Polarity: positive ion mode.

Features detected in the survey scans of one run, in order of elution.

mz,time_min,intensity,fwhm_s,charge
599.526,17.41,3.7e1,5,-
570.582,17.41,3.0e1,4,-
479.427,17.41,2.0e1,4,-
500.531,17.41,1.8e1,5,-
355.265,17.41,1.7e1,3,-
656.583,17.42,4.5e1,6,-
575.519,17.42,4.3e1,4,-
549.503,17.42,4.1e1,7,-
494.452,17.42,3.0e1,17,-
556.439,17.42,2.9e1,4,-
611.507,17.42,2.1e1,4,-
336.299,17.42,1.6e1,4,-
600.523,17.43,4.4e1,3,-
510.487,17.44,4.4e1,3,-
707.665,17.44,3.6e1,4,-
684.200,17.44,3.3e1,10,-
406.320,17.44,3.2e1,4,-
136.023,17.44,1.3e1,4,-
522.484,17.45,4.2e1,15,-
583.583,17.45,3.3e1,4,-
746.687,17.45,3.0e1,4,-
429.313,17.45,2.7e1,4,-
543.452,17.45,2.2e1,8,-
487.365,17.45,1.9e1,3,-
790.574,17.45,1.6e1,12,-
589.536,17.45,5.5e1,4,-
540.544,17.45,5.4e1,5,-
687.622,17.45,4.1e1,4,-
698.211,17.45,2.9e1,9,-
768.707,17.45,2.2e1,5,-
579.554,17.46,5.7e1,10,-
534.481,17.46,4.3e1,8,-
584.588,17.46,4.0e1,4,-
710.670,17.46,3.8e1,4,-
217.101,17.46,3.0e1,4,-
112.082,17.46,1.9e1,4,-
399.300,17.47,3.2e1,6,-
391.287,17.47,2.1e1,4,-
778.536,17.47,1.7e1,3,-
524.504,17.48,5.3e1,5,-
704.664,17.48,5.0e1,3,-
698.620,17.48,3.8e1,6,-
545.473,17.48,3.2e1,15,-
313.237,17.48,2.8e1,6,-
528.405,17.48,2.7e1,7,-
476.412,17.48,1.2e1,7,-
536.510,17.49,5.7e1,4,-
573.492,17.49,4.8e1,8,-
588.539,17.49,4.5e1,6,-
357.261,17.49,4.1e1,5,-
413.259,17.49,3.3e1,8,-
556.590,17.49,2.2e1,5,-
706.675,17.50,5.8e1,5,-
572.484,17.50,4.7e1,4,-
671.603,17.50,4.6e1,8,-
512.511,17.50,3.6e1,9,-
508.474,17.50,2.9e1,3,-
541.525,17.50,2.5e1,4,-
751.728,17.50,1.8e1,5,-
820.562,17.50,1.4e1,5,-
686.636,17.50,5.5e1,5,-
629.559,17.50,5.5e1,13,-
574.516,17.50,5.1e1,15,-
771.456,17.50,4.5e1,4,-
720.693,17.51,4.9e1,7,-
722.686,17.51,4.9e1,2,-
519.454,17.51,2.7e1,7,-
514.526,17.51,2.0e1,6,-
651.628,17.52,5.6e1,5,-
615.541,17.52,5.1e1,6,-
641.560,17.52,4.4e1,4,-
657.592,17.52,4.4e1,10,-
545.458,17.52,3.1e1,6,-
217.097,17.52,2.5e1,4,-
547.481,17.53,3.8e1,7,-
539.516,17.53,3.7e1,9,-
740.667,17.53,2.7e1,7,-
339.341,17.53,2.5e1,9,-
410.347,17.53,2.0e1,6,-
656.591,17.54,5.0e1,5,-
645.588,17.54,4.9e1,3,-
558.490,17.54,3.5e1,5,-
385.285,17.54,2.9e1,4,-
570.581,17.54,2.6e1,4,-
643.564,17.55,4.9e1,11,-
600.533,17.55,4.7e1,11,-
627.559,17.55,4.2e1,5,-
750.721,17.55,2.9e1,3,-
517.437,17.55,2.7e1,4,-
503.424,17.55,2.1e1,6,-
670.598,17.56,5.5e1,11,-
567.553,17.56,4.8e1,8,-
675.641,17.56,4.4e1,6,-
217.104,17.56,2.7e1,9,-
481.445,17.56,1.7e1,5,-
775.718,17.56,1.3e1,5,-
479.427,17.56,1.2e1,3,-
659.601,17.56,5.3e1,11,-
707.672,17.56,5.0e1,5,-
684.609,17.56,4.7e1,3,-
